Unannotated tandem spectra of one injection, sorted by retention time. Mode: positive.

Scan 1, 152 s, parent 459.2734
70.067;7
86.096;2
98.060;6
126.058;5
166.085;4
167.119;3
169.137;35
170.143;3
177.068;2
195.112;6
197.132;22
198.134;4
213.122;3
229.150;3
245.121;2
263.142;100
264.144;11
344.181;2
360.196;96
361.198;17
362.194;4
402.667;2

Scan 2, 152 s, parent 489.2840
116.073;26
120.085;21
130.046;15
136.078;50
183.153;68
184.148;21
201.128;16
203.109;15
211.146;100
212.153;51
213.153;16
217.134;27
229.156;43
230.161;13
233.132;64
234.146;15
245.135;66
261.127;64
262.126;16
263.143;64
279.132;27
326.202;30

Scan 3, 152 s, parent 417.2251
70.064;8
102.049;5
120.084;25
127.087;37
128.098;5
143.123;9
155.083;100
156.093;12
186.060;5
212.090;5
213.131;6
215.146;7
217.139;9
218.138;7
240.071;5
245.164;5
255.154;5
263.144;13
290.195;8
302.154;11
386.223;6
391.250;8

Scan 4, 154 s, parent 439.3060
70.066;10
86.097;11
98.061;6
116.073;3
126.056;5
183.152;30
184.155;3
195.113;5
211.147;30
212.149;2
229.157;100
230.161;8
326.211;69
327.213;11

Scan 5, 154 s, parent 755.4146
70.067;5
167.084;5
184.111;8
195.079;6
203.068;5
212.105;49
213.104;9
229.157;100
230.162;9
264.139;3
309.149;8
316.151;7
326.201;3
343.198;7
355.164;4
413.206;6
414.162;6
423.227;5
440.253;71
441.253;17
442.250;5
527.253;5

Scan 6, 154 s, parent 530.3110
70.066;5
127.088;15
130.069;10
136.075;4
143.849;4
155.084;18
169.094;6
183.149;5
211.112;4
217.136;17
226.061;4
227.116;4
229.159;100
239.090;5
244.127;5
245.132;8
284.113;9
285.143;5
286.178;5
302.151;4
383.232;10
384.243;6

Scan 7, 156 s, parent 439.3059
70.066;10
86.097;8
98.061;5
116.072;3
126.057;3
167.145;2
183.151;52
184.154;4
195.119;3
211.146;52
212.149;5
229.157;100
230.157;7
324.226;3
326.209;71
327.214;10

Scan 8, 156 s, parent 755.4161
86.096;5
167.083;5
184.111;8
195.078;5
203.069;4
212.105;53
213.108;4
229.157;100
230.159;11
264.136;2
288.158;2
300.121;3
309.152;6
316.153;7
325.186;4
326.174;3
343.201;5
413.206;5
423.226;3
440.250;75
441.253;11
527.241;5

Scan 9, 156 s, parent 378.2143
70.067;22
120.086;13
125.067;13
152.074;11
157.065;40
167.083;53
175.073;48
183.148;32
184.112;47
185.107;13
195.080;32
203.069;25
212.106;88
213.111;16
229.157;100
230.160;14
239.134;14
270.153;18
298.140;15
308.164;17
309.151;37
310.146;13

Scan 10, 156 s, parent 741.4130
155.083;27
183.153;23
213.084;22
229.158;14
230.117;100
231.116;16
244.138;14
245.133;35
252.135;18
268.165;13
269.165;9
302.150;19
337.226;31
365.223;37
371.212;14
399.201;12
440.256;15
484.295;55
485.295;12
512.289;84
513.292;26
627.343;9

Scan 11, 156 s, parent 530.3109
70.065;6
120.082;6
127.091;6
155.086;17
169.102;4
183.147;7
217.132;9
229.157;100
230.173;4
245.133;13
252.139;5
265.168;4
271.116;4
273.142;4
274.153;5
284.132;5
286.178;13
302.151;10
357.082;5
371.207;4
383.232;18
384.232;5

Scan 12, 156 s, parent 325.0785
70.028;10
82.029;8
84.091;7
94.067;8
98.065;8
100.025;8
120.052;14
127.047;9
127.133;9
128.069;8
146.025;40
155.115;7
172.046;34
174.045;16
177.111;9
179.101;7
180.135;8
190.035;100
223.013;9
226.079;8
239.183;7
248.097;9

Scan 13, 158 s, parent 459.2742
70.066;12
98.062;3
126.060;3
169.133;27
170.131;2
195.117;4
197.130;24
198.132;6
239.091;3
251.136;2
263.141;100
264.140;18
265.144;3
360.193;73
361.199;13
362.196;4
364.215;3

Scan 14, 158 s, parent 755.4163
184.110;16
203.066;5
212.103;63
213.107;6
229.157;100
230.165;10
233.158;6
252.138;5
267.135;5
309.154;6
316.153;8
326.184;10
327.167;6
343.200;11
354.169;8
355.157;6
397.144;7
415.168;6
440.251;90
441.258;22
510.257;6
527.247;6

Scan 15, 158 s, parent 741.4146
120.081;19
155.083;78
183.149;82
213.091;15
217.134;29
229.150;15
230.117;100
240.163;15
245.133;32
252.137;22
302.149;16
337.222;34
338.220;15
365.219;38
371.214;15
415.222;18
484.292;61
485.291;25
512.289;64
513.289;24
581.330;15
594.328;14

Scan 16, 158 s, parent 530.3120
120.081;8
127.085;11
134.023;6
155.086;26
167.086;6
183.156;11
217.136;10
218.138;10
229.156;100
230.158;15
245.130;12
269.150;6
270.140;7
286.178;18
302.155;15
303.153;6
337.218;6
383.229;16
390.859;6
393.211;6
457.904;5
460.075;6

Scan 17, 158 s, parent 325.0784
122.082;7
126.043;6
135.021;8
144.047;12
146.028;100
149.016;6
155.115;7
172.045;50
173.059;7
178.028;11
179.033;6
180.054;12
182.056;6
190.034;77
191.033;13
210.099;6
222.015;7
224.014;6
239.123;8
251.148;6
276.102;8
325.075;11

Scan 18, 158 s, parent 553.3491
183.149;8
196.112;6
200.142;14
201.127;11
211.154;4
212.103;4
214.123;4
228.139;7
229.158;64
230.162;9
243.149;4
244.128;7
309.104;7
324.107;4
326.209;100
327.219;14
328.205;7
361.007;4
439.204;5
440.090;5
440.207;8
483.008;4

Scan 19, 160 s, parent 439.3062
70.066;9
86.097;7
98.060;4
116.072;12
183.151;92
184.153;10
211.147;100
212.149;10
229.154;25
230.159;2
324.229;4
326.209;14
327.214;3

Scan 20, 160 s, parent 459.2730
70.065;10
126.059;4
166.086;4
167.121;4
169.134;24
170.142;4
195.112;5
197.130;27
198.134;7
201.129;2
213.126;3
217.138;3
229.156;3
239.093;2
263.139;100
264.142;18
294.183;2
318.209;3
360.192;61
361.193;6
364.218;9
404.368;2

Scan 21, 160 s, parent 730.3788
70.064;3
129.102;7
147.115;11
167.083;5
215.091;2
217.134;21
218.137;4
226.156;17
243.082;4
244.168;100
245.166;11
340.133;20
341.132;3
391.233;6
459.209;4
488.285;16
489.287;3

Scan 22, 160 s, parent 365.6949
70.065;21
84.044;9
84.085;8
104.055;31
120.091;7
132.096;10
139.087;9
147.115;13
148.122;10
167.083;100
188.090;11
198.116;8
204.118;8
208.052;9
217.136;22
226.152;14
243.102;10
244.170;46
245.160;12
266.143;12
316.113;7
340.136;8

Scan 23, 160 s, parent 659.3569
141.102;23
169.098;33
199.108;11
217.143;6
227.106;27
229.129;12
233.129;5
264.098;5
298.156;5
316.158;17
317.168;6
327.183;6
344.184;100
345.190;23
364.210;6
374.171;6
398.201;6
461.264;5
491.251;11
493.267;5
531.280;5
588.299;7

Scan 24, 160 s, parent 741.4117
70.065;9
155.081;40
183.152;24
184.154;15
188.146;11
189.153;9
211.147;14
217.130;13
230.113;100
231.121;24
244.132;9
245.131;19
252.133;35
337.222;37
365.216;52
440.261;10
484.290;30
497.273;12
512.285;51
513.289;18
594.328;19
609.328;10

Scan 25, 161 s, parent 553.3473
155.115;9
156.116;7
183.141;13
195.122;6
200.143;9
201.118;7
202.146;7
211.139;16
228.136;7
229.155;100
230.145;11
239.143;8
262.123;8
290.010;6
325.182;6
326.208;64
327.211;30
342.137;8
373.058;7
399.296;7
439.200;9
454.173;8

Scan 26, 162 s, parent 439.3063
70.066;9
86.098;7
98.061;4
116.073;15
126.058;3
183.151;100
184.153;10
211.147;84
212.150;7
229.157;24
255.173;2
324.228;6
326.210;10
327.211;3

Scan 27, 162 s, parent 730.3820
70.066;7
84.085;2
129.105;3
147.115;8
167.080;6
217.133;26
218.141;3
226.159;19
243.083;6
244.168;100
245.167;14
257.095;3
326.206;3
340.137;19
341.132;2
391.237;4
459.209;4
460.215;3
487.191;3
488.285;14
489.287;3

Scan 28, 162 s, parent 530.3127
70.063;6
120.081;14
127.088;13
155.083;34
183.152;5
217.134;16
218.144;4
229.155;100
230.158;13
245.129;9
252.133;3
270.145;3
284.143;6
286.176;30
287.180;4
302.154;3
303.159;3
337.220;5
365.225;3
383.230;26
384.226;2
399.198;2

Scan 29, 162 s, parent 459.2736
70.066;28
102.055;3
126.056;17
153.144;5
166.087;4
169.135;61
187.113;3
195.110;4
197.132;24
198.139;4
213.130;3
217.131;5
240.151;3
251.153;3
263.141;100
264.144;14
324.153;4
360.192;87
361.194;15
362.204;5
364.223;4
380.046;4

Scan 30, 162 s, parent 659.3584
120.082;8
141.107;10
169.098;16
170.101;3
199.110;19
200.117;3
217.132;8
227.104;26
229.121;13
245.130;7
298.155;3
316.168;6
317.172;3
326.170;5
344.182;100
345.186;13
346.194;2
374.170;2
392.170;2
413.218;3
491.254;7
588.296;3

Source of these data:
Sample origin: Pseudomonas aeruginosa
Instrument: microTOF LC
Strain: PA14
Genotype: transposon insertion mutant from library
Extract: ethyl acetate/methanol
Study: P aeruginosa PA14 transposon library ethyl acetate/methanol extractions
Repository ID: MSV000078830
